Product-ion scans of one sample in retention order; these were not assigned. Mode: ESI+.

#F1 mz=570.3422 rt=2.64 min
# m/z | Height (%)
84.0885 | 10
86.1039 | 48
95.0929 | 4
98.1024 | 13
101.1020 | 4
104.1148 | 35
105.1083 | 4
120.0826 | 6
125.0063 | 33
125.0746 | 5
129.1092 | 14
130.1101 | 6
138.0367 | 6
141.0490 | 4
143.0172 | 5
143.0967 | 4
161.0753 | 6
166.0653 | 5
171.1228 | 6
184.0767 | 100
185.0764 | 6
186.1291 | 5
187.0996 | 6
207.0583 | 6
213.0916 | 5
219.1549 | 4
237.1452 | 6
244.0174 | 4
370.0442 | 4
397.9173 | 4
413.2233 | 4
450.2419 | 5
452.2487 | 5
552.3159 | 8
567.3245 | 4
570.3419 | 12

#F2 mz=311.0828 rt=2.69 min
# m/z | Height (%)
80.0574 | 8
82.0372 | 2
85.0341 | 8
86.0304 | 3
89.0802 | 4
92.0560 | 72
93.0625 | 9
99.0620 | 2
108.0505 | 83
109.0537 | 7
110.0415 | 7
110.0666 | 15
111.0245 | 2
113.0658 | 3
120.0618 | 3
124.0555 | 10
125.0628 | 5
126.0726 | 7
127.0563 | 5
140.0505 | 5
141.0605 | 14
145.0686 | 2
154.0665 | 21
155.0731 | 7
156.0154 | 30
156.0815 | 100
157.0219 | 4
157.0551 | 3
157.0869 | 5
173.0621 | 10
174.0880 | 2
218.0268 | 8
230.0810 | 9
245.1069 | 18
246.1071 | 3
311.0836 | 41

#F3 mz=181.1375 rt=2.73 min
# m/z | Height (%)
79.0613 | 31
81.0117 | 11
83.0574 | 85
85.0730 | 29
107.0882 | 18
113.9694 | 17
136.9593 | 22
154.1147 | 53
156.1431 | 100

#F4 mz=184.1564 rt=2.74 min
# m/z | Height (%)
74.9995 | 4
80.0702 | 15
81.0773 | 22
84.9697 | 12
85.0727 | 81
86.0688 | 8
92.9567 | 16
95.0926 | 8
97.9740 | 9
99.1013 | 9
100.0782 | 16
102.0966 | 7
102.9731 | 8
110.0581 | 12
113.9698 | 8
114.9608 | 10
118.9785 | 14
149.9896 | 8
152.9543 | 7
153.1051 | 6
154.1051 | 6
156.1423 | 100
157.1351 | 6
174.9525 | 8
184.1595 | 41

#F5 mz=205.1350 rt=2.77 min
# m/z | Height (%)
124.0749 | 10
132.0855 | 11
138.0621 | 12
142.0235 | 7
178.1153 | 18
205.1343 | 100

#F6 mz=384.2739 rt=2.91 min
# m/z | Height (%)
76.0275 | 11
79.0596 | 27
81.0403 | 9
81.0781 | 11
85.0349 | 100
85.0698 | 9
89.9025 | 12
95.0917 | 31
96.0865 | 9
105.0475 | 16
105.0734 | 27
107.0570 | 9
118.0700 | 12
121.0699 | 9
123.1267 | 10
130.0816 | 14
137.0482 | 9
151.1167 | 13
152.1203 | 9
159.0557 | 11
160.0149 | 12
160.0949 | 16
172.9596 | 9
173.0131 | 15
178.1640 | 12
180.9623 | 10
191.1402 | 11
229.0758 | 9
237.0887 | 10
257.0440 | 10
267.1122 | 9
282.0703 | 9
293.0442 | 9
348.2559 | 9
382.2074 | 18
384.2719 | 24

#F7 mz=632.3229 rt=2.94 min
# m/z | Height (%)
76.0292 | 33
76.0445 | 19
79.0604 | 29
81.0424 | 49
83.0553 | 57
83.0936 | 22
84.0529 | 32
86.1034 | 56
91.0602 | 21
93.0760 | 33
95.0556 | 18
95.0939 | 24
104.1114 | 22
105.0516 | 17
107.0921 | 22
109.1077 | 100
110.0769 | 19
110.1112 | 17
119.0957 | 21
121.1027 | 38
139.1181 | 35
145.1085 | 18
151.1142 | 17
155.1108 | 19
161.1387 | 19
162.0263 | 33
165.1385 | 19
173.1219 | 35
175.1173 | 17
179.0510 | 29
184.0801 | 51
193.1273 | 38
225.1456 | 22
293.2132 | 25
307.2281 | 30
308.0949 | 34

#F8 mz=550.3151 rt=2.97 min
# m/z | Height (%)
81.0799 | 2
84.0540 | 3
86.1033 | 65
87.1063 | 4
91.0619 | 4
95.0572 | 3
97.0718 | 3
98.9903 | 12
104.1136 | 54
105.1208 | 4
113.0640 | 2
117.0457 | 2
121.1055 | 4
124.9844 | 4
125.0054 | 42
126.0074 | 2
131.0830 | 2
133.1075 | 2
134.0681 | 2
137.0678 | 2
157.0665 | 2
167.0902 | 3
169.1251 | 2
184.0780 | 100
185.0866 | 3
233.0874 | 2
242.1319 | 2
244.0429 | 3
258.1095 | 3
286.0308 | 2
287.9722 | 2
313.2882 | 2
362.7635 | 2
532.3106 | 2
536.2336 | 3
550.3118 | 12

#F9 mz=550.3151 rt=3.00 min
# m/z | Height (%)
81.0462 | 7
86.1033 | 69
87.1030 | 6
90.9456 | 4
91.0596 | 10
95.0922 | 4
98.9909 | 6
101.0672 | 6
104.1138 | 32
110.0809 | 5
112.0752 | 4
119.0634 | 6
125.0065 | 67
129.0504 | 6
143.9890 | 5
161.0723 | 4
184.0778 | 100
185.0821 | 10
187.0901 | 6
187.1208 | 5
195.2002 | 4
201.0182 | 4
205.0420 | 4
205.1601 | 4
214.0266 | 4
221.1172 | 4
235.0980 | 6
276.1253 | 4
321.0745 | 5
360.2049 | 4
372.1203 | 4
381.1328 | 4
388.1497 | 4
457.7625 | 4
536.2366 | 4
550.3148 | 20

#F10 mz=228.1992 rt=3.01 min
# m/z | Height (%)
79.0595 | 6
81.0766 | 100
83.0931 | 32
91.0627 | 11
93.0724 | 9
95.0596 | 9
95.0924 | 37
96.0937 | 7
97.1093 | 5
97.9748 | 7
105.0756 | 6
107.0549 | 7
109.1067 | 18
110.1094 | 7
118.9476 | 18
119.0354 | 9
120.0941 | 7
124.1288 | 4
126.0292 | 5
126.9756 | 8
133.1102 | 8
139.0192 | 7
147.1248 | 7
151.0684 | 11
153.9485 | 7
158.0570 | 7
164.9868 | 9
166.9866 | 8
173.0717 | 11
175.1509 | 26
179.1158 | 5
193.1632 | 6
203.0365 | 13
210.1858 | 7
211.1667 | 11
223.0535 | 8

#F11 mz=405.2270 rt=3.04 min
# m/z | Height (%)
84.0513 | 10
84.0884 | 10
91.0290 | 11
91.0621 | 10
93.0753 | 32
107.0916 | 10
108.0950 | 10
118.0690 | 12
120.0870 | 13
125.0707 | 11
130.0800 | 12
131.0933 | 17
138.9708 | 12
143.0800 | 11
156.9998 | 10
172.9623 | 21
173.0162 | 11
185.0791 | 10
207.1182 | 11
208.0672 | 12
236.1903 | 13
238.9870 | 13
240.0321 | 11
240.1941 | 10
255.1060 | 13
274.1101 | 11
276.9905 | 14
282.1643 | 10
284.1298 | 11
285.1473 | 10
303.2133 | 18
329.0131 | 18
330.8709 | 12
403.1877 | 12
403.2154 | 17
405.2278 | 100

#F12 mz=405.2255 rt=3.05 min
# m/z | Height (%)
79.0629 | 9
91.0599 | 7
92.9022 | 9
93.0778 | 10
95.0568 | 9
105.0349 | 6
105.0720 | 8
111.0485 | 8
115.0564 | 6
122.0258 | 6
125.0053 | 8
134.0679 | 6
143.0930 | 9
148.0067 | 8
149.0226 | 9
149.9634 | 7
150.0677 | 7
167.0338 | 12
177.0407 | 8
187.0313 | 7
196.1294 | 8
197.1010 | 14
207.9811 | 7
212.2380 | 10
219.1449 | 9
231.1820 | 7
242.0599 | 9
273.9115 | 8
284.9508 | 9
336.3413 | 9
370.8653 | 9
390.2747 | 11
402.2285 | 6
402.7802 | 10
403.2127 | 39
405.2277 | 100

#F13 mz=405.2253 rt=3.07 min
# m/z | Height (%)
79.0633 | 16
81.0369 | 16
81.0776 | 20
83.0939 | 15
84.0430 | 13
86.1086 | 15
91.0612 | 23
95.0241 | 13
95.0898 | 23
104.1143 | 22
109.0879 | 13
117.0715 | 13
118.9227 | 20
123.9886 | 14
135.0912 | 16
149.0175 | 28
149.0578 | 20
172.9531 | 19
179.0847 | 16
181.0432 | 14
182.0988 | 13
184.0829 | 26
189.0275 | 14
207.0430 | 18
227.1358 | 16
261.1723 | 13
290.8972 | 14
305.0011 | 13
310.9084 | 28
328.2754 | 16
351.1845 | 17
359.1898 | 17
363.2254 | 14
388.2294 | 16
403.2132 | 97
405.2260 | 100

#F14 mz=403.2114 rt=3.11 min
# m/z | Height (%)
79.0620 | 10
85.0351 | 5
95.0962 | 4
96.0982 | 5
97.0704 | 7
104.1150 | 5
107.0908 | 5
108.0872 | 5
109.1086 | 4
112.0271 | 4
115.0158 | 8
125.0079 | 5
129.0660 | 4
130.0808 | 4
130.9876 | 6
133.1079 | 4
154.9483 | 8
171.0180 | 5
184.0828 | 6
187.0426 | 5
190.9657 | 4
204.9385 | 5
208.9732 | 5
226.9713 | 6
237.0648 | 5
249.9464 | 4
250.2539 | 5
257.2003 | 5
272.2276 | 4
284.1351 | 5
317.2241 | 4
338.8572 | 5
339.1978 | 4
401.2204 | 6
401.2756 | 6
403.2071 | 100

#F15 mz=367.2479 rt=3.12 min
# m/z | Height (%)
79.0613 | 11
84.0903 | 16
91.0196 | 9
91.0600 | 40
93.0767 | 15
95.0600 | 10
102.0955 | 9
102.9795 | 11
104.1122 | 10
105.0748 | 21
112.0817 | 9
119.0574 | 10
123.0880 | 10
129.0799 | 15
137.1027 | 10
144.1050 | 15
159.0818 | 12
166.0689 | 9
166.0861 | 10
174.9029 | 10
184.1338 | 10
195.9465 | 10
198.9688 | 9
216.9817 | 14
217.9300 | 9
223.0181 | 15
224.9552 | 12
226.0226 | 12
235.9864 | 10
241.0420 | 15
252.8915 | 10
308.2611 | 9
319.0829 | 10
331.2316 | 10
365.2251 | 35
367.2460 | 100

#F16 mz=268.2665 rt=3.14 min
# m/z | Height (%)
78.0504 | 13
79.0605 | 62
81.0798 | 20
82.0725 | 20
83.0563 | 11
86.0669 | 13
86.1032 | 46
91.0646 | 30
93.0256 | 11
93.0759 | 12
95.0937 | 38
96.0535 | 11
105.0511 | 26
105.0769 | 11
107.0923 | 15
109.0920 | 15
119.0941 | 11
121.1074 | 11
129.0423 | 11
131.0705 | 11
138.1335 | 11
139.0487 | 11
155.9782 | 13
167.0927 | 12
179.0500 | 14
183.1049 | 11
190.9104 | 11
190.9679 | 12
198.2224 | 11
213.0479 | 12
224.2412 | 23
238.2533 | 21
250.2603 | 17
251.2543 | 12
253.1467 | 23
268.2648 | 100

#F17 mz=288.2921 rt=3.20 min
# m/z | Height (%)
79.0616 | 19
81.0773 | 60
83.0919 | 21
86.1051 | 20
91.0596 | 30
93.0772 | 22
95.0922 | 19
96.0877 | 16
104.1143 | 17
117.0463 | 12
123.0138 | 11
123.1216 | 22
125.0076 | 20
131.0888 | 11
143.0159 | 11
144.9489 | 12
147.1212 | 15
149.0046 | 15
172.1669 | 13
183.0851 | 15
184.0808 | 20
200.9767 | 12
208.7741 | 14
208.9728 | 18
212.0784 | 12
214.0301 | 14
239.0595 | 12
240.2697 | 32
241.1516 | 18
247.0796 | 15
252.2754 | 30
268.2656 | 27
269.2658 | 31
270.2834 | 100
283.1039 | 22
288.2889 | 23

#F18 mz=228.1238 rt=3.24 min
# m/z | Height (%)
92.9931 | 5
158.0521 | 10
176.0652 | 43
183.0889 | 8
189.0891 | 8
192.0953 | 13
194.0744 | 100
196.0749 | 6
197.0990 | 15
199.0410 | 7
209.1083 | 20
212.0804 | 6
217.0539 | 18
217.0841 | 5
217.1177 | 66
218.0726 | 25
219.0791 | 5
226.1261 | 16

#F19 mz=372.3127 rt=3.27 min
# m/z | Height (%)
81.0758 | 1
84.0883 | 4
85.0354 | 100
85.0920 | 2
86.0395 | 3
95.0695 | 1
107.0683 | 3
108.0523 | 2
123.0838 | 1
124.0700 | 1
124.0928 | 9
125.0763 | 17
126.0606 | 6
129.0828 | 3
144.1060 | 5
190.1144 | 1
191.1218 | 4
208.1473 | 9
209.1319 | 16
210.1187 | 1
218.1314 | 7
219.1144 | 6
259.1729 | 2
260.1584 | 3
268.2668 | 2
274.1895 | 1
275.1755 | 9
292.2050 | 17
293.1897 | 7
302.1858 | 9
313.2400 | 4
314.2476 | 2
372.3130 | 22

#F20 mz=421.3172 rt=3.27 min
# m/z | Height (%)
77.0459 | 4
81.0760 | 3
85.0353 | 10
86.1057 | 6
91.0610 | 5
95.0576 | 3
95.0948 | 3
104.1132 | 4
121.0706 | 4
125.0067 | 5
125.0762 | 8
126.0596 | 4
135.0895 | 4
184.0785 | 8
189.1371 | 3
208.1482 | 5
209.1302 | 12
210.1413 | 3
218.1315 | 12
219.1136 | 8
220.1420 | 3
275.1774 | 12
276.1807 | 6
292.2048 | 19
293.1893 | 9
293.2036 | 8
294.1931 | 6
302.1883 | 21
324.3628 | 4
366.1737 | 4
376.1824 | 3
376.2618 | 100
377.2639 | 19
394.2715 | 17
395.2154 | 3
421.3227 | 5

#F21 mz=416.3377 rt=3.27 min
# m/z | Height (%)
79.0618 | 4
81.0775 | 2
83.0560 | 1
85.0360 | 37
86.0390 | 2
86.1069 | 1
91.0611 | 16
92.0638 | 3
93.0754 | 1
103.0624 | 3
104.0658 | 3
105.0756 | 7
107.0925 | 13
108.0971 | 2
117.0751 | 5
119.0668 | 5
119.0913 | 100
120.0950 | 9
121.0716 | 1
131.0687 | 1
133.0691 | 1
135.0850 | 8
144.1077 | 2
145.0558 | 2
216.9831 | 1
217.1173 | 2
226.1274 | 1
348.1673 | 2
366.1664 | 2
404.2396 | 2
414.2164 | 7
416.3379 | 8

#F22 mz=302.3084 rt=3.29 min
# m/z | Height (%)
79.0611 | 68
81.0781 | 64
82.0737 | 14
83.0933 | 16
84.0979 | 10
91.0619 | 18
95.0558 | 15
95.0918 | 49
103.0605 | 17
105.0514 | 24
105.0765 | 20
109.1089 | 11
119.0947 | 12
121.1102 | 13
125.0053 | 18
125.0377 | 13
130.0813 | 14
141.0757 | 18
172.9581 | 24
217.1218 | 11
225.1714 | 11
227.9693 | 11
233.1674 | 11
240.2713 | 19
251.8830 | 11
254.2861 | 51
255.2864 | 17
256.1729 | 12
264.2764 | 18
266.2866 | 36
267.2827 | 15
282.2857 | 39
283.2878 | 25
284.2969 | 100
285.3014 | 24
300.2941 | 30

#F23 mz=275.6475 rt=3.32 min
# m/z | Height (%)
79.0622 | 42
81.0781 | 92
86.1035 | 100
91.0599 | 37
93.0758 | 62
95.0927 | 95
98.9905 | 32
102.0965 | 31
102.9740 | 19
104.1127 | 93
105.0517 | 24
105.0775 | 30
107.0902 | 37
125.0046 | 84
131.0064 | 29
136.9364 | 54
137.1038 | 19
149.0201 | 32
154.9464 | 42
172.9560 | 59
184.0782 | 88
188.9317 | 33
190.9692 | 21
194.0572 | 19
196.9317 | 20
198.9722 | 25
199.9485 | 22
214.9435 | 31
216.9802 | 41
231.9326 | 30
235.0023 | 22
235.0424 | 19
240.1049 | 31
256.0019 | 55
261.2296 | 40
272.9965 | 23

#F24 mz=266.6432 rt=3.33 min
# m/z | Height (%)
74.9838 | 3
79.0601 | 8
81.0776 | 13
86.1033 | 48
93.0780 | 3
98.9905 | 10
104.1134 | 71
112.9962 | 13
118.9261 | 14
125.0053 | 35
131.0073 | 19
136.9355 | 33
139.0366 | 8
143.0183 | 5
149.0196 | 11
154.9466 | 48
162.9507 | 4
167.0267 | 8
172.9572 | 69
180.9610 | 18
184.0775 | 69
185.0817 | 4
190.9672 | 100
198.9720 | 26
208.9786 | 18
210.9693 | 3
213.9600 | 3
216.9838 | 52
217.9872 | 11
220.9683 | 3
228.9817 | 16
234.9885 | 8
236.0041 | 4
240.1019 | 4
246.9904 | 4
258.0480 | 4

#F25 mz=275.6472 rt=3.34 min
# m/z | Height (%)
79.0612 | 40
81.0775 | 90
86.1023 | 69
93.0756 | 26
95.0922 | 48
102.1002 | 24
104.1140 | 100
105.1184 | 15
112.9971 | 11
121.1056 | 19
125.0067 | 40
131.0054 | 21
136.9386 | 13
137.9866 | 15
140.9906 | 15
149.0124 | 19
154.9462 | 37
170.9196 | 14
172.9573 | 24
180.9635 | 16
181.0314 | 19
184.0769 | 62
188.9292 | 14
190.9670 | 19
192.9630 | 14
198.9674 | 23
205.9417 | 12
206.9587 | 12
208.9702 | 15
214.9447 | 23
216.9814 | 18
237.9989 | 13
240.1001 | 16
252.9631 | 18
256.0024 | 26
270.9775 | 13

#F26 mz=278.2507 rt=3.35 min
# m/z | Height (%)
79.0613 | 68
81.0773 | 100
83.0928 | 5
86.1030 | 29
91.0624 | 13
93.0762 | 32
95.0586 | 8
95.0919 | 48
97.0703 | 5
98.9920 | 7
102.0965 | 7
104.1117 | 14
105.0507 | 9
109.0720 | 7
109.1072 | 9
117.0058 | 5
121.1067 | 14
125.0044 | 5
131.0081 | 9
131.0907 | 7
133.1066 | 7
135.1219 | 5
136.9429 | 8
142.9846 | 6
154.9487 | 9
172.9557 | 10
179.0349 | 5
184.0771 | 38
187.1544 | 6
190.9657 | 26
203.9463 | 6
216.9829 | 5
231.9426 | 6
233.9210 | 6
243.2118 | 5
261.2329 | 6

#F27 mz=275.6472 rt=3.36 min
# m/z | Height (%)
79.0616 | 92
81.0773 | 100
84.0869 | 12
86.1034 | 41
91.0605 | 43
93.0770 | 44
95.0917 | 73
98.9910 | 18
104.1125 | 45
105.0487 | 15
105.0729 | 20
109.1073 | 23
113.0007 | 13
125.0022 | 10
131.0961 | 9
135.1247 | 13
136.9355 | 25
145.1037 | 14
147.0035 | 10
154.9474 | 25
162.9516 | 11
167.0011 | 10
172.9562 | 24
184.0792 | 20
188.9293 | 16
190.9678 | 57
196.9309 | 12
198.9755 | 13
199.9375 | 36
214.9476 | 34
216.9847 | 27
234.9484 | 13
240.1073 | 18
256.0062 | 24
258.0488 | 10
261.2271 | 11

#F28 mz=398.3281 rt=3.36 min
# m/z | Height (%)
79.0604 | 1
81.0777 | 3
83.0926 | 2
84.0879 | 2
85.0355 | 100
86.0382 | 4
93.0777 | 1
95.0914 | 3
121.1061 | 1
129.0832 | 2
135.1210 | 2
144.1073 | 3
219.2145 | 1
339.2563 | 2
398.3275 | 18

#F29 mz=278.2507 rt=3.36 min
# m/z | Height (%)
79.0618 | 46
81.0775 | 84
83.0939 | 15
86.1035 | 72
91.0604 | 20
93.0762 | 28
95.0917 | 73
97.9731 | 7
98.9910 | 15
104.1133 | 40
105.0755 | 11
107.0908 | 13
109.1073 | 23
118.9240 | 7
121.1055 | 10
123.1235 | 9
125.0056 | 100
135.1202 | 7
136.9353 | 20
147.0019 | 14
154.9450 | 19
162.9524 | 7
165.0100 | 8
166.0183 | 7
172.9579 | 23
180.9622 | 10
181.0307 | 9
184.0770 | 56
190.9666 | 57
198.9709 | 14
208.9782 | 8
216.9831 | 24
228.9822 | 7
240.1026 | 18
243.2141 | 7
261.2260 | 7

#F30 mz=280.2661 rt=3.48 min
# m/z | Height (%)
79.0623 | 37
81.0771 | 89
83.0921 | 18
86.0664 | 11
86.1024 | 54
91.0602 | 19
93.0769 | 19
95.0919 | 84
96.0927 | 9
104.1133 | 100
105.0495 | 9
105.0764 | 9
107.0924 | 11
109.1082 | 20
118.9276 | 14
119.0916 | 9
123.1224 | 10
125.0056 | 53
131.0049 | 19
133.1050 | 11
136.9366 | 35
148.0419 | 11
149.0170 | 22
154.9447 | 50
162.9542 | 13
172.9559 | 51
180.9633 | 37
184.0764 | 77
190.9669 | 82
198.9701 | 27
216.9824 | 51
228.9803 | 20
240.1018 | 10
245.2318 | 9
246.9948 | 9
250.1155 | 9

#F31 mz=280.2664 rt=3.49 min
# m/z | Height (%)
79.0617 | 23
81.0769 | 96
83.0929 | 34
86.1031 | 73
91.0596 | 12
93.0759 | 17
95.0922 | 83
97.1083 | 13
98.9904 | 17
103.0607 | 8
104.1129 | 96
105.0755 | 17
107.0908 | 13
109.1056 | 16
112.9961 | 17
118.9271 | 19
119.0915 | 28
121.1102 | 9
125.0067 | 52
131.0076 | 17
136.9358 | 48
139.0372 | 8
149.0279 | 29
154.9445 | 29
172.9570 | 81
174.9891 | 10
180.9634 | 10
184.0775 | 79
190.9662 | 100
198.9715 | 25
208.9770 | 8
216.9809 | 60
228.9837 | 16
240.1074 | 26
263.2432 | 10
280.2635 | 13

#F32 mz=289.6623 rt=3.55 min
# m/z | Height (%)
79.0632 | 15
81.0787 | 24
86.1036 | 59
95.0910 | 8
98.9935 | 8
102.0976 | 24
104.1140 | 79
105.0500 | 11
112.9951 | 10
118.9885 | 8
121.1105 | 8
125.0042 | 60
131.0067 | 18
136.9377 | 17
140.9868 | 10
149.0153 | 16
154.9469 | 18
155.0091 | 9
172.9561 | 27
184.0772 | 100
188.9262 | 16
190.9268 | 9
190.9632 | 34
196.9311 | 10
198.9733 | 26
199.9176 | 8
199.9402 | 19
208.9735 | 8
213.9445 | 12
213.9652 | 10
214.9399 | 12
216.9810 | 41
228.9788 | 19
231.9373 | 11
252.9554 | 10
256.0110 | 10

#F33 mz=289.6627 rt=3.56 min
# m/z | Height (%)
79.0576 | 10
86.1031 | 100
87.1093 | 10
91.0601 | 21
93.0776 | 12
95.0881 | 11
98.9915 | 35
102.0983 | 31
104.1117 | 73
105.0526 | 14
118.9300 | 9
125.0055 | 50
131.0053 | 13
136.9371 | 13
140.9889 | 10
154.9465 | 40
169.0233 | 11
172.9568 | 32
180.9617 | 8
184.0782 | 99
188.9292 | 22
190.9684 | 46
198.9682 | 10
199.9417 | 11
201.9480 | 9
206.9434 | 9
210.9743 | 8
214.9442 | 35
216.9839 | 16
217.9878 | 10
223.9933 | 9
228.9850 | 10
231.9289 | 22
240.1060 | 22
252.9592 | 9
256.0143 | 14

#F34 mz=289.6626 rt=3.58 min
# m/z | Height (%)
79.0618 | 21
81.0751 | 13
86.1031 | 71
95.0921 | 15
102.0974 | 23
104.1129 | 62
112.9953 | 12
118.9252 | 14
125.0051 | 78
131.0036 | 15
136.9367 | 29
143.0092 | 11
148.0437 | 12
154.9451 | 29
166.9884 | 12
172.9559 | 32
180.9576 | 14
184.0564 | 12
184.0771 | 100
188.9290 | 11
190.9648 | 47
196.9276 | 11
198.9744 | 29
199.9389 | 25
213.9450 | 13
214.9510 | 22
216.9837 | 34
217.9913 | 13
223.9995 | 11
225.9983 | 15
228.9809 | 11
231.9302 | 10
231.9615 | 11
232.9582 | 10
240.0983 | 20
256.0037 | 16

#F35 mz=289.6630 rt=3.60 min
# m/z | Height (%)
79.0617 | 32
86.1031 | 90
87.1079 | 11
91.0589 | 23
98.9886 | 15
102.0982 | 32
104.1125 | 100
118.9277 | 11
125.0038 | 65
131.0060 | 30
136.9349 | 34
139.0357 | 16
143.0160 | 13
149.0133 | 20
154.9449 | 48
158.0488 | 11
161.0186 | 11
167.0311 | 15
170.9260 | 13
172.9565 | 28
184.0779 | 68
187.9446 | 18
188.9293 | 20
190.9655 | 68
198.9686 | 33
199.9418 | 26
201.9333 | 13
206.9358 | 16
208.9410 | 15
214.9459 | 41
216.9771 | 16
224.0103 | 12
256.0095 | 24
258.0507 | 17
259.0094 | 12
278.1083 | 12

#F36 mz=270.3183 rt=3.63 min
# m/z | Height (%)
86.1020 | 10
102.9270 | 5
104.1106 | 25
105.0516 | 6
105.9351 | 5
112.9973 | 5
118.9249 | 22
125.0049 | 14
129.0761 | 5
136.9355 | 33
139.0337 | 6
149.0194 | 5
154.9481 | 41
158.0440 | 8
163.9948 | 6
172.9582 | 40
173.0952 | 6
180.9610 | 9
184.0813 | 8
185.0533 | 7
190.9182 | 5
190.9669 | 77
192.9609 | 8
194.9588 | 6
198.9680 | 6
201.0108 | 8
208.9382 | 6
208.9736 | 9
211.9844 | 6
215.9598 | 5
216.9780 | 12
217.9975 | 5
228.9842 | 10
230.9998 | 5
234.9922 | 6
270.3185 | 100

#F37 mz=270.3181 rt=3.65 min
# m/z | Height (%)
79.0611 | 10
86.1046 | 16
102.9308 | 12
102.9784 | 14
104.1276 | 17
105.0772 | 20
110.9696 | 10
112.9949 | 11
115.9873 | 13
118.9228 | 27
121.1067 | 10
128.0635 | 23
133.0717 | 13
136.9013 | 14
136.9369 | 63
141.0467 | 11
149.0161 | 13
152.9996 | 11
154.9442 | 27
159.0190 | 10
172.9187 | 11
172.9563 | 78
173.9288 | 14
174.9910 | 19
190.9649 | 100
196.0764 | 13
196.1775 | 13
198.9767 | 10
201.0014 | 14
205.8895 | 12
216.9848 | 23
217.1088 | 11
236.9825 | 10
241.0805 | 10
244.0246 | 13
270.3191 | 81

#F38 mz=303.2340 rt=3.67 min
# m/z | Height (%)
77.0457 | 17
79.0619 | 72
80.0684 | 10
81.0769 | 52
86.1042 | 50
91.0605 | 100
93.0751 | 23
95.0566 | 18
95.0930 | 24
104.1135 | 34
105.0480 | 11
105.0760 | 97
116.0671 | 10
117.0763 | 43
118.0837 | 11
118.9291 | 10
119.0923 | 49
121.0695 | 11
125.0058 | 11
131.0083 | 18
131.0901 | 34
132.0952 | 12
133.1040 | 9
136.9357 | 49
143.0893 | 11
145.1053 | 20
147.0882 | 13
147.1279 | 12
154.9468 | 42
172.9560 | 41
184.0791 | 51
190.9658 | 100
216.9812 | 19
228.9843 | 20
240.1046 | 16
303.2315 | 18

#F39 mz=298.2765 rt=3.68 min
# m/z | Height (%)
79.0596 | 41
81.0424 | 9
81.0769 | 100
82.0813 | 15
83.0912 | 15
85.1077 | 13
88.0475 | 9
91.0613 | 30
93.0764 | 14
95.0565 | 12
95.0938 | 74
98.9917 | 10
100.0809 | 16
104.1110 | 42
105.0502 | 15
109.1073 | 42
117.0739 | 17
119.0898 | 13
121.1065 | 28
123.1228 | 26
125.0088 | 26
135.1241 | 9
136.9349 | 37
139.1145 | 10
147.1193 | 15
149.0143 | 17
154.9471 | 25
163.1540 | 11
165.1704 | 12
172.9590 | 34
180.9604 | 13
184.0747 | 30
190.9379 | 10
190.9664 | 25
216.9785 | 15
245.2264 | 13

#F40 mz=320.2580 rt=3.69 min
# m/z | Height (%)
78.0506 | 7
79.0621 | 12
81.0776 | 27
83.0558 | 6
85.1064 | 9
86.1045 | 19
91.0587 | 15
95.0650 | 9
99.0369 | 11
105.0747 | 14
113.0016 | 8
119.0910 | 14
120.0927 | 9
131.0046 | 15
133.0684 | 9
136.9358 | 9
143.1303 | 7
144.0772 | 7
151.1170 | 8
154.9447 | 8
156.9716 | 8
159.0356 | 7
172.9501 | 12
173.0013 | 8
184.0798 | 12
190.9681 | 22
198.9687 | 7
204.0992 | 8
208.9248 | 7
228.9778 | 11
234.9922 | 8
240.0946 | 8
270.0706 | 7
281.2603 | 8
318.2451 | 25
320.2564 | 100

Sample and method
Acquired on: impact
Study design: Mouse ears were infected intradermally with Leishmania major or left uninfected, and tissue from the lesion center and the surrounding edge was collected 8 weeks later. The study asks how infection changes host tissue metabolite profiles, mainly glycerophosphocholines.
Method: aqueous extract, LC-MS positive
Run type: pooled QC
Data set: Leishmania major ear infection Apr 2017
Tags: cutaneous leishmaniasis, ear
